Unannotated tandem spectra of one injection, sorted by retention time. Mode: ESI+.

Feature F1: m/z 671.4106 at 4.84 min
strong (>30%): 123.0422 213.1229 227.1385 241.1553 312.1920 327.2046 355.1978 369.2127 411.2594 468.2819 482.2975 539.3206 567.3552 624.3691
medium (5-30%): 137.0598 223.0937 237.1099 242.1565 274.1082 370.2162 540.3204 638.3821

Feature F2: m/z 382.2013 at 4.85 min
strong (>30%): 298.1441
medium (5-30%): 115.0874 121.0640 123.0425 147.0437 153.0776 161.1348 218.0788 268.0973 270.1455 282.1134 283.1206 284.1229 299.1463 382.2038
weak (<5%): 107.0492 131.0836 145.1002 164.0333 177.0794 215.1076 240.1019

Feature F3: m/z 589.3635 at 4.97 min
strong (>30%): 589.3638
medium (5-30%): 283.1703 284.1743 300.1719 425.3044
weak (<5%): 123.0411 137.0574 181.0834 189.0913 257.1497 281.1530 282.1612 285.1833 299.0524 301.1765 407.2928 408.2959 409.3109 424.2962 426.3055 571.3562 587.3482

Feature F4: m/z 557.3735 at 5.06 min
strong (>30%): 557.3737
weak (<5%): 123.0420 407.2352 417.2178 555.3578

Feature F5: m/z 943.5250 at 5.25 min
strong (>30%): 263.1386 346.1766 445.2444 638.3881
medium (5-30%): 123.0423 137.0562 199.1063 264.1407 347.1790 360.1898 397.2438 446.2474 539.3168 540.3286 542.2951 543.3020 639.3909 756.4319 757.4329 841.4846 842.4796 912.5150

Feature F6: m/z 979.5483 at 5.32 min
strong (>30%): 334.1765 346.1767 360.1924 445.2462 542.2975 638.3888
medium (5-30%): 199.1078 259.1432 335.1795 347.1826 361.1965 397.2455 446.2486 457.2445 516.2809 539.3173 543.2975 601.3330 639.3896 756.4308 841.4839 842.4788

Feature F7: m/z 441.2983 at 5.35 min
strong (>30%): 132.0431 133.0998 161.1336 179.1429 197.1314 199.1480 213.1258 215.1440 217.1247 225.1278 227.1436 253.1602 269.1508 287.1612 377.2881 395.2952 413.3041 423.2892
medium (5-30%): 105.0681 123.0426 159.1174 396.2977

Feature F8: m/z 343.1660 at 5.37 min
strong (>30%): 106.0645 150.0547
medium (5-30%): 132.0436 151.0598
weak (<5%): 83.0862 95.0837 107.0684 113.0571 119.0846 123.0400 123.0815 135.0815 137.0976 163.0784 181.0822 209.0777 287.0594 341.2660

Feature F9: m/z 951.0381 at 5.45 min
strong (>30%): 277.1545 346.1771 445.2452
medium (5-30%): 199.1069 278.1573 318.1806 347.1791 360.1922 397.2453 446.2492 459.2647 468.2860 539.3235 542.3023 601.3368 638.3852 639.3892 756.4316 841.4835 842.4857
weak (<5%): 757.4349 912.5236

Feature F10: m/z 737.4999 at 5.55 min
strong (>30%): 737.5062
medium (5-30%): 109.0644 123.0391 123.0772 137.0591 149.0591 152.0692 179.0647 181.0859 195.1008 197.0769 209.0757 223.0938 237.1130 255.1197 281.1392 283.1190 341.1547 341.2613 465.2829 735.3745 735.4572

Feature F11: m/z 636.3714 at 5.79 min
strong (>30%): 355.2824 636.3714
medium (5-30%): 99.0433 123.0424 123.1142 135.0811 137.0597 177.0890 197.0792 209.0766 237.1097 249.1079 279.1223 293.1338 325.1260 329.1549 333.1761 351.1790 534.3058 633.4404 634.3607 634.4340

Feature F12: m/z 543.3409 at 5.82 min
strong (>30%): 407.2409 543.3416
medium (5-30%): 337.1806 408.2438
weak (<5%): 232.1275 381.1716 409.2428

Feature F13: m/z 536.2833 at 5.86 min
strong (>30%): 321.1819 395.2547
medium (5-30%): 191.1164 265.1170 265.1918 293.1862 307.1546 317.1508 322.1846 339.1944 367.2603 396.2558 469.3275
weak (<5%): 123.0419 219.1130 255.1199 293.1372 294.1885 308.1561 309.1669 470.3319 533.3863

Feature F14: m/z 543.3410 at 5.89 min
strong (>30%): 407.2407
medium (5-30%): 181.0807 197.0777 209.0775 237.1100 408.2465 543.3409
weak (<5%): 123.0403 123.0803 137.0586 179.0667 195.1001 239.0580 251.1254 253.1052 253.1404 255.1206 267.1219 271.0636 295.1106 409.2464 541.3791

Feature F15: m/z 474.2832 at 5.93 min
strong (>30%): 474.2844
medium (5-30%): 95.0460 109.1015 113.0605 123.0412 123.0811 125.0566 137.0962 139.0761 163.1107 165.0529 169.0885 191.1077 193.0806 197.0771 209.0753 237.1086 250.1102 255.1184 418.2243 420.2386 472.3937

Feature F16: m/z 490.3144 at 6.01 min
strong (>30%): 490.3135
medium (5-30%): 434.2525 487.3651 488.2991
weak (<5%): 97.0656 109.0628 121.1031 123.0412 123.0799 137.0574 147.0815 153.0535 179.1104 195.0997 209.0786 239.1295 241.0847 255.1216 432.2375 433.2525 435.2532 488.3732

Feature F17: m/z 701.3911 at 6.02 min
strong (>30%): 123.0428 137.0571 181.0834 195.0984 197.0790 209.0790 209.1906 223.0950 237.1107 237.1852 255.1966 265.1799 283.1886 293.1772 327.1968 341.1583 355.1732 420.1666 441.2084
medium (5-30%): 281.1357 325.1627 339.1439

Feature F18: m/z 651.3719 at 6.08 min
strong (>30%): 306.2780 651.3733
medium (5-30%): 123.0413 137.0580 193.0840 197.0806 209.0755 211.0907 223.0933 251.0903 251.1265 277.1409 279.1573 287.0928 309.1679 343.1193 346.1269 351.1793 353.1652 421.2538 649.3461 649.4564

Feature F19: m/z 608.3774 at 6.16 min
strong (>30%): 608.3765
medium (5-30%): 436.2696 552.3165
weak (<5%): 123.0415 137.0558 139.0761 181.0833 195.1015 197.0801 209.0777 235.1292 237.1109 251.1237 253.1045 255.1211 295.1149 295.1531 407.2399 437.2632 553.3157 605.4220 606.4077

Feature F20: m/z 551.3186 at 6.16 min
strong (>30%): 551.3193
medium (5-30%): 123.0419 193.0842 495.2575
weak (<5%): 139.1099 161.0201 181.0841 197.0755 209.0764 223.0946 233.1142 235.1309 237.1109 279.1175 293.1680 295.1140 295.1521 309.1310 393.1934 452.2422 496.2628 549.3413

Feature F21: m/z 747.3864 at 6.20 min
strong (>30%): 353.0641
medium (5-30%): 354.0654 747.3848
weak (<5%): 123.0419 137.0568 197.0805 237.1116 253.1062 255.1185 267.1214 311.1476 355.0686

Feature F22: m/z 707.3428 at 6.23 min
strong (>30%): 325.0691 371.0753 707.3447
medium (5-30%): 123.0417 337.2752 353.0644 372.0807
weak (<5%): 123.0806 137.0572 191.1047 193.0848 197.0748 207.1028 237.1101 294.0500 309.1721 326.0711 329.1602 345.1803 354.0654 373.0803 705.4647

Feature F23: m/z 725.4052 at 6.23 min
strong (>30%): 209.0444 287.0929 299.0569 331.0853
medium (5-30%): 123.0409 179.0683 181.0857 197.0792 209.0808 210.0490 247.0585 267.1246 272.0709 273.0724 279.1552 288.0977 295.1541 300.0607 351.1805 445.3153 723.4316 725.4051

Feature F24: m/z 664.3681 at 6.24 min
strong (>30%): 151.0732 293.1372 307.1529 309.1690 375.1917 407.2411 421.2203 449.2668
medium (5-30%): 123.0409 138.0650 209.0798 255.1226 266.1505 279.1590 308.1556 317.1891 345.1779 347.1968 389.1728 408.2455 423.2335 565.3015

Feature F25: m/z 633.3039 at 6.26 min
strong (>30%): 325.0687 371.0742 633.3043
medium (5-30%): 294.0499 326.0717 353.0641 372.0778
weak (<5%): 295.0548 327.0774 354.0676 373.0796

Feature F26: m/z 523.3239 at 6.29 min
strong (>30%): 521.3079 523.3237
medium (5-30%): 465.2475 467.2573
weak (<5%): 223.0961 237.1107 466.2502 468.2684

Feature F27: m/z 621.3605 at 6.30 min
strong (>30%): 621.3606
medium (5-30%): 109.1012 122.0972 123.0412 123.1154 137.0558 181.0858 207.0978 271.1165 295.1529 305.1318 323.1440 329.1585 393.9689 477.9898 521.3027 540.0028 541.0069 558.0153 618.3571 619.3552 619.4417

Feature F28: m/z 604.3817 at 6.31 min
strong (>30%): 602.3673 604.3817
medium (5-30%): 546.3041 548.3185
weak (<5%): 547.3074

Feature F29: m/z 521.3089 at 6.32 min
strong (>30%): 521.3096
medium (5-30%): 465.2458
weak (<5%): 109.1029 123.0426 123.0808 181.0820 193.0850 195.0988 221.1160 223.0911 237.1139 252.1258 347.1797 391.1784 409.1838 446.3959 447.2353 466.2485 467.2593 518.3696 519.3982 519.4933

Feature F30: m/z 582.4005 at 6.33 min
strong (>30%): 230.1179 276.1238
medium (5-30%): 123.0415 179.0329 202.1239 203.1077 204.1383 206.0829 228.1020 231.1220 232.1329 246.1118 248.1297 274.1065 277.1292 294.1349 302.1047 304.1178 320.1120 322.1267 332.1862 376.1763

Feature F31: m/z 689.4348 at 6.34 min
strong (>30%): 689.4348
medium (5-30%): 123.0416 251.1082 279.1017 307.0995 325.1801 329.1577 353.1738 381.1728 517.3229 633.3699 686.4456
weak (<5%): 137.0573 181.0829 195.0998 255.1234 351.1574 385.1807 408.2428 455.2484 634.3721 687.4521

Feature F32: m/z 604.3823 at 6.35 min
strong (>30%): 602.3678 604.3827
medium (5-30%): 137.0569 251.1071 279.1030 353.1745 546.3006 548.3178
weak (<5%): 123.0412 123.0812 195.1005 197.0785 209.0810 237.1049 255.1214 279.1564 295.1540 307.0984 329.1548 354.1776 549.3214 601.4514

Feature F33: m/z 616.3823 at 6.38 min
strong (>30%): 616.3823
medium (5-30%): 560.3188
weak (<5%): 123.0404 137.0569 246.1482 290.1422 336.1431 486.2457 504.2554 535.3221 561.3246 562.3333 563.3409

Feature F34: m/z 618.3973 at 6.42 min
strong (>30%): 616.3829 618.3976
medium (5-30%): 560.3192 562.3348
weak (<5%): 105.0342 123.0400 123.0800 195.1019 197.0784 209.0791 253.1409 267.1006 279.1581 295.0959 295.1503 313.1072 329.1562 369.1696 443.2422 540.0087 561.3213 563.3325

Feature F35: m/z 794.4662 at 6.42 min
strong (>30%): 407.2411 423.2386
medium (5-30%): 123.0406 137.0570 151.0719 197.0774 237.1103 255.1224 266.1497 279.1567 280.1636 295.1529 309.1697 403.1971 408.2470 535.3226 536.3272 551.3209 565.3372 695.3951
weak (<5%): 181.0833 235.1312

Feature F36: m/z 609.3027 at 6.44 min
strong (>30%): 325.0681 371.0740
medium (5-30%): 294.0501 326.0727 353.0630 372.0779 607.3792 609.3047
weak (<5%): 123.0417 179.0655 193.0844 209.0775 295.0536 327.0744 354.0652 373.0771 606.3657

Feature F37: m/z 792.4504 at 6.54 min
strong (>30%): 293.1371 307.1532 407.2422 421.2211
medium (5-30%): 123.0413 137.0563 138.0654 151.0723 152.0763 197.0795 209.0779 255.1213 266.1491 279.1582 308.1535 309.1670 408.2458 415.1933 422.2274 549.3016 693.3776 694.3914

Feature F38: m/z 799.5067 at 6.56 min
strong (>30%): 799.5082
medium (5-30%): 279.1559 663.4069 664.4089
weak (<5%): 123.0408 137.0586 181.0837 209.0781 255.1196 280.1604 295.1556 360.2115 407.2385 429.2014 488.2967 503.2749 504.2805 578.3556 665.4093 743.4420 744.4472 797.4905

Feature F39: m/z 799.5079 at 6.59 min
strong (>30%): 407.2404 488.2983 799.5080
medium (5-30%): 408.2439 489.3018 663.4096
weak (<5%): 91.0391 123.0415 151.0726 219.1228 279.1556 360.2162 409.2490 490.3003 664.4115 665.4128

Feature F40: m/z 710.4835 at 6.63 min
strong (>30%): 284.1286 286.1435 302.1389 330.1341 348.1443 376.1393 386.1970
medium (5-30%): 256.1334 303.1422 304.1537 312.1229 314.1383 331.1371 332.1494 349.1478 358.1292 358.2019 374.1235 377.1428 394.1501 404.2076 450.2132

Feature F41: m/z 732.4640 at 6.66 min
strong (>30%): 730.4489 732.4639
medium (5-30%): 674.3856 676.4009
weak (<5%): 279.1570 675.3872 677.4054

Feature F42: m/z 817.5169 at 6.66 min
strong (>30%): 817.5166
weak (<5%): 123.0405 137.0579 179.1051 181.0822 195.0987 197.0784 235.1327 237.1093 255.1150 279.1555 385.1860 443.2295 645.4053 651.4128 664.4093 761.4537 762.4666 813.5232 814.4623 814.5281 815.5291

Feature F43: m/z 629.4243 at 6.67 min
strong (>30%): 203.0698 221.0806 277.1439 305.1385
medium (5-30%): 123.0417 161.0585 175.0756 193.0843 204.0736 223.0965 231.0652 249.0760 249.1486 263.1276 278.1468 293.0648 295.0825 295.1524 323.1490 351.2173 379.2094 627.3859

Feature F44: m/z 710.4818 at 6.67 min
strong (>30%): 123.0406 256.1313 260.0914 284.1284 286.1438 302.1379 330.1357 348.1448 358.2015 374.1248 376.1380 386.1953 460.2695
medium (5-30%): 137.0568 285.1311 328.1159 346.1273 359.2043 387.2031 404.2054 506.3461 708.4509

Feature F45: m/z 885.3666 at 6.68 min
strong (>30%): 119.0839 123.0408 137.0579 181.0833 193.0834 197.0794 223.0930 235.1289 253.1059 255.1234 267.1179 311.1526 341.1534 477.1454 495.1316 560.3976 767.2910 807.3242 882.5344 883.4324 883.5125 885.3789

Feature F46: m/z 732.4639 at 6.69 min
strong (>30%): 732.4645
medium (5-30%): 676.4024 730.4486
weak (<5%): 123.0418 181.0824 193.0814 197.0780 209.0788 223.0944 237.1085 255.1194 279.1557 283.1126 313.1595 329.1579 385.1776 387.2033 407.2436 602.3266 674.3845 675.3856 677.4058

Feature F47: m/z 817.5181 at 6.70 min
strong (>30%): 817.5165
medium (5-30%): 123.0417 181.0818 237.1103 255.1182 407.2402 477.3192 814.5301
weak (<5%): 137.0586 151.0743 193.0836 197.0810 251.1265 253.1067 267.1196 281.1349 341.1614 349.1989 441.2071 443.2176 761.4576 815.5345

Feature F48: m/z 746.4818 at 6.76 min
strong (>30%): 744.4660 746.4799
medium (5-30%): 663.4072 688.4045
weak (<5%): 197.0795 377.3253 407.2404 664.4037 685.4705 689.4091 690.4178

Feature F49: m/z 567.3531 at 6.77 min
strong (>30%): 187.0757 215.0705 233.0799 261.0772 261.1487 289.1437 317.1396
medium (5-30%): 123.0434 159.0815 173.0598 189.0905 191.0712 205.0853 216.0737 217.0847 219.0635 235.0950 243.0645 275.1273 290.1451 307.1538 363.2192

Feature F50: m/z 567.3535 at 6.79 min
strong (>30%): 187.0752 215.0708 233.0825 289.1439 317.1380
medium (5-30%): 123.0408 159.0795 173.0599 175.0766 181.0845 191.0728 193.0850 195.1008 209.0800 237.1095 243.0679 248.1292 261.0750 261.1513 265.1042 275.1290 295.1146

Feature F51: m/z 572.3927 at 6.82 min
strong (>30%): 572.3937
medium (5-30%): 123.0410 181.0826 195.0980 197.0805 202.1234 209.0788 211.0940 237.1102 248.1301 251.1271 253.1070 255.1222 262.2536 266.1385 280.2624 295.1526 311.1457 329.1568 400.2479 460.2657 512.3715

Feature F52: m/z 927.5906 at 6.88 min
strong (>30%): 927.5906
medium (5-30%): 219.1228 279.1577 407.2404 616.3801 617.3848
weak (<5%): 91.0386 123.0415 151.0726 220.1257 266.1495 280.1611 347.2100 360.2141 408.2455 488.2968 535.3195 618.3876 663.4067 664.4059 706.4373 925.5890

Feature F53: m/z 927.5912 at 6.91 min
strong (>30%): 927.5914
medium (5-30%): 266.1489 407.2408 616.3813 617.3874
weak (<5%): 91.0398 151.0736 166.0951 219.1226 279.1554 280.1641 347.2078 360.2164 408.2452 455.2253 488.3002 535.3248 618.3909 663.4067 664.4091 706.4316 925.6246

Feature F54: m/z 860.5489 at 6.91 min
strong (>30%): 860.5490
medium (5-30%): 858.5336
weak (<5%): 804.4845 805.4910

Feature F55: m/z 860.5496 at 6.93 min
strong (>30%): 860.5496
medium (5-30%): 858.5341
weak (<5%): 804.4867 805.4899

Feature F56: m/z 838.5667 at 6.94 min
strong (>30%): 356.1493 384.1444 402.1552 420.1653 448.1612 458.2177 514.2792
medium (5-30%): 338.1398 357.1513 374.1607 385.1484 403.1597 412.2129 421.1685 430.1506 440.2058 449.1675 459.2197 476.2318 504.2222 532.2908 634.3586

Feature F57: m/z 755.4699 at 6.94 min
strong (>30%): 755.4709
weak (<5%): 123.0423 137.0568 197.0773 209.0788 237.1081 255.0654 257.0812 295.1514 301.0680 319.0828 329.1420 331.1567 341.1590 357.1379 375.1433 403.2147 405.2254 431.2095 699.4057 700.4122 753.4577

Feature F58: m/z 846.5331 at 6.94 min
strong (>30%): 846.5324
medium (5-30%): 123.0411 197.0787 209.0786 266.1489 267.1183 279.1562 407.2395 535.3239 536.3259 844.5745
weak (<5%): 137.0542 138.0630 151.0733 235.1299 253.1045 255.1184 267.1527 311.1507 385.1889 408.2501 843.5833

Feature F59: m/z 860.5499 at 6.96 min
strong (>30%): 858.5348 860.5498
weak (<5%): 802.4713 804.4874 805.4896

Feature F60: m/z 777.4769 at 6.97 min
strong (>30%): 777.4767
medium (5-30%): 721.4138 723.4270
weak (<5%): 123.0415 137.0573 197.0796 209.0782 237.1106 277.1068 279.1599 321.0953 339.1117 351.1785 367.1006 387.2061 647.3317 649.3547 665.3492 722.4192 724.4333 774.5110 775.5162

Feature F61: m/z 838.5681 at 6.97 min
strong (>30%): 338.1405 356.1486 384.1472 402.1570 412.2123 440.2077 448.1617 458.2176 486.2862 514.2803
medium (5-30%): 310.1456 328.1541 400.1411 403.1582 420.1691 430.1497 430.2236 456.2002 459.2191 487.2894 558.2728 588.3561

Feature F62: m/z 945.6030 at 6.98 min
strong (>30%): 945.6018
weak (<5%): 123.0414 137.0571 151.0754 195.1012 197.0799 209.0797 237.1064 253.1066 255.1213 267.1210 269.1319 335.1759 407.2445 513.2330 779.4999 889.5454 890.5389 941.6008 942.6158 943.4575 943.6155

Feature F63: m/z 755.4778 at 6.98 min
strong (>30%): 755.4712
medium (5-30%): 123.0402 257.0797 275.0898 293.1003 303.0864 321.0963 331.1541 339.1096 349.0895 359.1490 367.0993 377.1608 395.1702 423.1655 433.2207 753.4540
weak (<5%): 137.0576 209.0770 295.1515 349.1638 699.4056

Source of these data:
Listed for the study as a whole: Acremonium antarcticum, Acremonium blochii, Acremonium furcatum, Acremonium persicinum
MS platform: impact HD
Study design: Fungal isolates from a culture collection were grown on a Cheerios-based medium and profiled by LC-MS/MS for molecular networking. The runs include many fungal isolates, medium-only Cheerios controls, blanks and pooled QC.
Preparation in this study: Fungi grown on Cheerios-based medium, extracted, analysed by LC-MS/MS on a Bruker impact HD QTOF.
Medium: Cheerios-based medium
Method: LC-MS/MS, Bruker impact HD
Study: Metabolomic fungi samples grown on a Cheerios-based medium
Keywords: Metabolomic, fungi, Microbes, Cheerios
